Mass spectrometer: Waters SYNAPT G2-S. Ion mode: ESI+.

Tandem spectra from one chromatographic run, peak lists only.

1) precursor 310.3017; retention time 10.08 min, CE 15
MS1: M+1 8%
- 69.068   561
- 72.042   439
- 72.049   789
- 73.048   701
- 96.090   281
- 97.096   281
- 114.089   509
- 114.094   368
- 115.091   281
- 128.109   1000
- 143.086   508
- 147.119   386
- 156.137   772
- 166.168   561
- 168.134   348
- 168.983   524
- 171.063   368
- 171.156   597
- 173.059   439
- 177.166   859
- 185.069   386
- 199.179   614
- 211.188   316
- 213.200   351
- 225.245   384
- 247.235   491
- 255.156   421
- 295.134   351

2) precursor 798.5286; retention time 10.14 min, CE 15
- 133.089   47
- 184.072   241
- 328.203   51
- 511.569   53
- 539.671   47
- 587.704   79
- 618.400   61
- 628.173   47
- 673.397   44
- 693.446   44
- 711.212   40
- 724.750   49
- 738.453   681
- 739.442   101
- 739.456   292
- 740.447   42
- 740.466   96
- 761.239   46
- 781.195   43
- 783.150   56
- 784.996   58
- 785.510   81
- 786.038   58
- 787.994   77
- 789.166   65
- 796.516   73
- 796.535   78
- 798.528   1000

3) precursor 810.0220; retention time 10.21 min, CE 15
- 86.096   57
- 125.001   82
- 184.074   1000
- 185.077   125
- 381.230   39
- 470.089   43
- 519.319   38
- 539.320   64
- 563.844   48
- 580.123   40
- 604.141   51
- 625.506   55
- 625.523   80
- 627.592   38
- 642.047   63
- 656.375   72
- 703.427   42
- 707.963   47
- 720.437   53
- 738.685   39
- 739.469   39
- 749.506   63
- 750.565   39
- 759.464   43
- 764.230   41
- 768.472   42
- 808.318   49
- 808.490   56

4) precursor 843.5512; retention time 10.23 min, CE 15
- 164.109   512
- 208.138   607
- 232.259   619
- 257.137   488
- 424.244   559
- 449.259   940
- 459.946   1000
- 513.650   952
- 530.360   619
- 578.314   619
- 578.484   512
- 587.845   809
- 588.615   500
- 591.528   488
- 599.377   500
- 665.905   488
- 669.197   845
- 706.474   702
- 735.181   631
- 737.173   536
- 754.468   512
- 762.479   655
- 812.582   595
- 818.092   619
- 837.181   500
- 841.549   607
- 841.846   786
- 843.556   655

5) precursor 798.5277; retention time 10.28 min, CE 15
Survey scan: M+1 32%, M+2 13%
- 86.096   33
- 162.959   29
- 184.073   66
- 469.306   29
- 576.495   22
- 576.506   39
- 614.457   56
- 737.451   55
- 738.454   704
- 739.436   108
- 739.454   378
- 740.454   149
- 741.462   38
- 796.521   121
- 798.527   1000

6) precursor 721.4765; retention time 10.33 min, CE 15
- 146.980   173
- 230.152   142
- 261.175   133
- 432.769   109
- 509.322   133
- 513.308   106
- 556.947   234
- 575.509   333
- 577.360   165
- 597.488   1000
- 597.502   159
- 598.490   431
- 617.131   138
- 643.385   128
- 649.919   153
- 650.711   108
- 652.179   135
- 658.905   106
- 695.426   153
- 701.291   126
- 701.951   111
- 702.238   148
- 705.436   109
- 711.085   125
- 711.601   236
- 717.684   128
- 721.470   449
- 721.485   482

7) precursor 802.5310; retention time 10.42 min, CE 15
- 184.075   1000
- 403.229   519
- 408.240   377
- 451.136   579
- 505.325   421
- 572.026   372
- 581.897   448
- 582.019   437
- 601.545   372
- 603.388   405
- 628.878   486
- 635.397   476
- 642.899   486
- 678.687   410
- 680.421   536
- 694.005   377
- 710.427   388
- 767.471   508
- 772.612   410
- 780.813   514
- 786.243   634
- 789.571   393
- 790.889   448
- 791.202   415
- 793.742   492
- 800.498   836
- 800.688   519

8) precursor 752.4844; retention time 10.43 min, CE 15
- 315.158   456
- 376.220   667
- 445.280   485
- 476.939   674
- 522.312   456
- 543.329   471
- 561.368   456
- 587.372   442
- 601.700   544
- 603.400   522
- 625.142   1000
- 645.091   471
- 651.385   471
- 657.346   442
- 678.937   500
- 686.928   732
- 709.949   544
- 717.304   442
- 721.470   442
- 726.614   840
- 727.583   515
- 727.656   572
- 739.239   493
- 741.467   515
- 742.028   551
- 743.444   667
- 743.472   681
- 748.120   616

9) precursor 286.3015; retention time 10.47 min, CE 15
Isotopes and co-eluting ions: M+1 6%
- 103.095   44
- 116.107   100
- 284.293   52
- 286.300   1000

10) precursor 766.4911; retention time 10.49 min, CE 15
- 184.072   1000
- 382.886   120
- 450.786   245
- 455.274   138
- 491.319   191
- 526.003   177
- 552.354   191
- 585.349   187
- 597.486   353
- 622.130   141
- 623.400   120
- 631.392   179
- 693.263   135
- 711.584   135
- 742.270   251
- 744.060   323
- 748.971   138
- 750.490   161
- 750.851   140
- 752.871   197
- 756.755   219
- 757.213   193
- 758.570   273
- 762.303   130
- 763.977   177
- 764.484   209
- 764.725   130
- 764.969   221

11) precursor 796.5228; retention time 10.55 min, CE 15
- 86.096   39
- 124.998   33
- 184.074   269
- 481.302   25
- 529.985   28
- 548.827   22
- 575.502   36
- 614.463   41
- 615.448   23
- 629.734   23
- 649.416   26
- 657.399   24
- 667.817   23
- 673.512   30
- 679.589   21
- 731.437   26
- 737.449   317
- 738.453   203
- 739.456   75
- 761.469   24
- 777.147   29
- 782.281   27
- 782.297   24
- 782.498   34
- 789.163   23
- 789.502   26
- 794.497   26
- 796.520   1000

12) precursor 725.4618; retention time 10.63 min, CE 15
- 118.030   333
- 133.086   506
- 339.698   323
- 466.300   305
- 479.971   323
- 500.090   398
- 542.486   1000
- 543.491   347
- 549.360   337
- 555.604   445
- 571.702   300
- 576.372   600
- 592.634   314
- 594.025   497
- 599.365   342
- 612.717   342
- 647.895   515
- 650.961   408
- 666.476   538
- 668.414   375
- 693.676   492
- 703.400   337
- 708.836   305
- 712.248   408
- 712.703   305
- 714.460   647
- 714.675   342
- 721.756   623

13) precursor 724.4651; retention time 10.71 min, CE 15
- 87.082   221
- 172.111   229
- 415.809   232
- 429.264   285
- 433.253   292
- 542.483   309
- 542.496   355
- 543.492   329
- 563.118   386
- 563.667   345
- 605.640   289
- 618.389   277
- 637.389   244
- 654.159   244
- 666.493   709
- 667.488   442
- 672.413   277
- 675.078   217
- 675.988   393
- 676.618   341
- 679.286   225
- 688.639   428
- 692.218   390
- 714.445   285
- 715.460   221
- 720.933   472
- 722.946   229
- 724.462   1000

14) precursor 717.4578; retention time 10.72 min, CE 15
- 167.098   172
- 382.727   191
- 387.712   172
- 394.246   201
- 437.274   254
- 445.279   248
- 511.507   348
- 586.162   401
- 606.867   210
- 627.072   204
- 636.724   179
- 643.392   223
- 645.415   210
- 658.405   323
- 660.081   310
- 660.608   248
- 661.650   213
- 662.907   298
- 674.801   270
- 676.104   194
- 691.970   263
- 699.827   172
- 701.441   191
- 704.756   379
- 706.250   238
- 707.421   241
- 707.738   382
- 717.452   1000

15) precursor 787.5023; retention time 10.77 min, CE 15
- 86.096   173
- 184.075   1000
- 349.871   104
- 487.499   76
- 525.885   105
- 569.354   121
- 569.913   75
- 593.678   106
- 595.173   105
- 607.370   87
- 609.968   84
- 629.124   76
- 671.397   162
- 677.780   122
- 680.067   75
- 735.939   143
- 748.713   79
- 749.349   134
- 754.132   82
- 756.486   82
- 759.295   76
- 762.142   78
- 774.016   151
- 777.750   90
- 781.487   73
- 785.890   82
- 787.495   358

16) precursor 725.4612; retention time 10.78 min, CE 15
- 171.102   510
- 202.122   545
- 238.032   393
- 309.186   662
- 356.981   469
- 420.936   427
- 529.827   421
- 542.486   993
- 543.493   565
- 562.690   386
- 597.701   496
- 666.475   979
- 668.657   455
- 691.424   428
- 693.453   518
- 700.252   627
- 708.421   572
- 709.154   414
- 709.196   393
- 711.549   462
- 712.264   414
- 712.448   1000
- 714.280   496
- 715.846   496
- 718.661   613
- 719.452   407
- 721.328   427
- 725.459   711

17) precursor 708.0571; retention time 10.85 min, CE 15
- 133.086   486
- 236.175   443
- 262.843   486
- 336.205   479
- 351.208   1000
- 401.782   400
- 417.247   386
- 461.270   393
- 468.274   443
- 481.807   471
- 516.900   486
- 523.650   428
- 528.226   450
- 548.344   421
- 557.339   757
- 568.588   400
- 609.084   650
- 626.733   607
- 655.744   557
- 673.409   479
- 677.018   421
- 685.762   736
- 691.425   393
- 691.899   464
- 693.439   450
- 694.630   771
- 695.428   486
- 697.630   886

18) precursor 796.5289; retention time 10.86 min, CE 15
- 184.073   350
- 401.254   66
- 446.275   65
- 483.969   56
- 519.982   54
- 620.385   100
- 621.878   78
- 643.709   104
- 657.579   76
- 665.407   80
- 673.512   118
- 673.523   86
- 674.516   117
- 686.306   91
- 717.437   58
- 725.925   56
- 737.435   71
- 737.455   467
- 738.441   71
- 738.457   162
- 739.445   65
- 739.462   85
- 763.287   78
- 767.438   74
- 768.474   55
- 769.986   136
- 778.308   62
- 796.524   1000

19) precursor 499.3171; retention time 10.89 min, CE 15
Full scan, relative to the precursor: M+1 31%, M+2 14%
- 72.996   259
- 88.021   313
- 159.120   436
- 177.182   313
- 182.018   382
- 193.032   708
- 194.034   259
- 222.948   259
- 226.832   313
- 227.004   818
- 238.088   463
- 296.211   272
- 298.269   272
- 353.160   313
- 374.216   313
- 392.151   750
- 400.192   313
- 426.334   682
- 430.274   409
- 431.020   313
- 436.989   300
- 459.285   354
- 459.304   354
- 465.385   722
- 481.881   531
- 482.301   450
- 488.463   341
- 499.320   1000

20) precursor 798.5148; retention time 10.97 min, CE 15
- 69.035   209
- 184.071   521
- 422.263   212
- 431.272   218
- 435.932   221
- 514.009   221
- 524.660   191
- 534.112   218
- 543.689   236
- 611.152   212
- 661.007   509
- 716.448   262
- 723.456   239
- 738.436   225
- 738.458   222
- 757.977   283
- 758.458   242
- 759.981   247
- 770.147   271
- 773.158   191
- 773.327   262
- 778.236   221
- 788.326   245
- 794.010   212
- 796.704   242
- 796.916   371
- 798.505   1000
- 798.521   856

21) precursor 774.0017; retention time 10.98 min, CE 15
- 166.091   215
- 191.125   246
- 329.192   209
- 424.004   360
- 431.764   215
- 499.310   243
- 517.984   240
- 563.355   329
- 566.615   300
- 571.690   246
- 634.922   294
- 635.998   449
- 640.085   268
- 653.242   426
- 665.523   221
- 672.832   445
- 679.432   202
- 688.051   370
- 710.312   256
- 724.259   370
- 724.450   227
- 726.880   487
- 731.452   221
- 733.224   205
- 747.075   205
- 763.304   439
- 767.821   250
- 773.991   1000

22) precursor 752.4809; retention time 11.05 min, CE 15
- 227.125   248
- 319.699   225
- 471.280   225
- 482.690   239
- 508.834   177
- 523.645   186
- 532.580   260
- 564.345   343
- 567.352   316
- 599.369   300
- 599.380   196
- 618.635   189
- 629.132   180
- 631.786   236
- 633.123   222
- 637.387   222
- 638.477   177
- 639.899   242
- 658.815   251
- 723.320   289
- 728.449   219
- 730.252   198
- 736.458   180
- 737.982   257
- 738.066   272
- 743.223   257
- 750.070   225
- 752.485   1000

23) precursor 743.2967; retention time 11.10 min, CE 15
- 184.072   420
- 228.178   408
- 251.168   433
- 363.171   529
- 459.950   522
- 475.297   963
- 514.783   389
- 519.578   395
- 598.868   917
- 601.377   376
- 624.009   408
- 632.663   490
- 633.040   459
- 634.762   490
- 671.743   420
- 673.421   443
- 681.241   503
- 681.748   554
- 713.459   548
- 715.231   548
- 717.646   592
- 732.257   522
- 733.164   1000
- 734.130   605
- 739.247   847
- 740.324   420
- 741.475   981
- 743.297   733

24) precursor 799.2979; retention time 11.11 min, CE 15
- 184.074   795
- 325.329   258
- 435.518   357
- 440.872   321
- 455.953   416
- 513.301   425
- 515.625   267
- 558.338   249
- 565.919   429
- 621.497   375
- 661.689   294
- 664.758   258
- 703.155   307
- 721.780   501
- 734.990   262
- 739.446   257
- 744.473   474
- 758.307   316
- 764.476   285
- 766.999   258
- 772.816   276
- 777.149   551
- 779.815   312
- 787.234   303
- 787.831   307
- 788.706   343
- 796.979   258
- 799.304   1000

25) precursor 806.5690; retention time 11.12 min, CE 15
- 184.072   248
- 409.739   166
- 439.771   105
- 507.976   153
- 565.343   103
- 593.835   128
- 601.515   147
- 601.718   149
- 606.383   160
- 623.497   346
- 623.512   157
- 624.502   191
- 666.481   112
- 674.083   115
- 697.787   112
- 715.313   141
- 746.620   112
- 747.484   306
- 765.278   139
- 768.685   172
- 792.496   259
- 793.183   141
- 793.705   142
- 796.494   188
- 801.209   117
- 802.222   144
- 803.919   145
- 806.564   1000

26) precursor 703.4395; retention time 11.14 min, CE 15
- 114.872   316
- 184.073   1000
- 185.076   561
- 203.165   351
- 274.793   285
- 461.279   320
- 512.480   342
- 517.710   324
- 522.501   386
- 528.332   548
- 567.019   294
- 569.013   421
- 593.034   337
- 595.117   294
- 615.587   521
- 616.706   337
- 628.030   837
- 633.145   355
- 656.088   324
- 669.138   346
- 690.445   403
- 690.592   425
- 692.605   294
- 694.444   316
- 694.586   364
- 698.439   390
- 701.776   377
- 703.430   285

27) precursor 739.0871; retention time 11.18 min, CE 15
- 86.097   378
- 89.060   1000
- 146.124   378
- 163.098   336
- 270.166   429
- 427.301   387
- 481.806   361
- 499.963   344
- 508.264   344
- 539.932   437
- 543.343   546
- 548.353   353
- 559.017   454
- 563.013   344
- 604.675   370
- 616.863   412
- 634.273   420
- 647.791   824
- 652.031   479
- 665.893   479
- 676.749   714
- 718.434   462
- 719.428   891
- 719.474   387
- 724.442   353
- 726.669   824
- 727.063   555
- 736.458   454

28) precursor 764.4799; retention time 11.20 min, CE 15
- 103.076   370
- 229.161   426
- 288.192   481
- 347.164   454
- 389.216   417
- 390.976   667
- 411.927   398
- 439.266   658
- 446.269   426
- 490.297   694
- 491.040   898
- 495.048   519
- 541.831   528
- 582.601   815
- 585.380   389
- 626.969   435
- 627.406   407
- 680.933   1000
- 689.538   583
- 690.421   444
- 708.444   426
- 708.459   741
- 718.445   491
- 719.423   537
- 725.041   491
- 732.256   880
- 742.677   565
- 747.262   481

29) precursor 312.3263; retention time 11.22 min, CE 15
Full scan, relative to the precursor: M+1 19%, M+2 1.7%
- 116.107   10
- 312.326   1000

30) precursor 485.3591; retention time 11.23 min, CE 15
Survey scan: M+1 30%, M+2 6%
- 174.100   5
- 189.785   6
- 202.169   5
- 209.248   7
- 227.790   6
- 312.832   7
- 315.178   6
- 338.341   7
- 357.167   7
- 376.021   8
- 380.799   6
- 393.239   9
- 398.713   9
- 401.289   7
- 441.458   5
- 456.255   7
- 475.196   7
- 476.792   5
- 482.258   5
- 485.359   1000
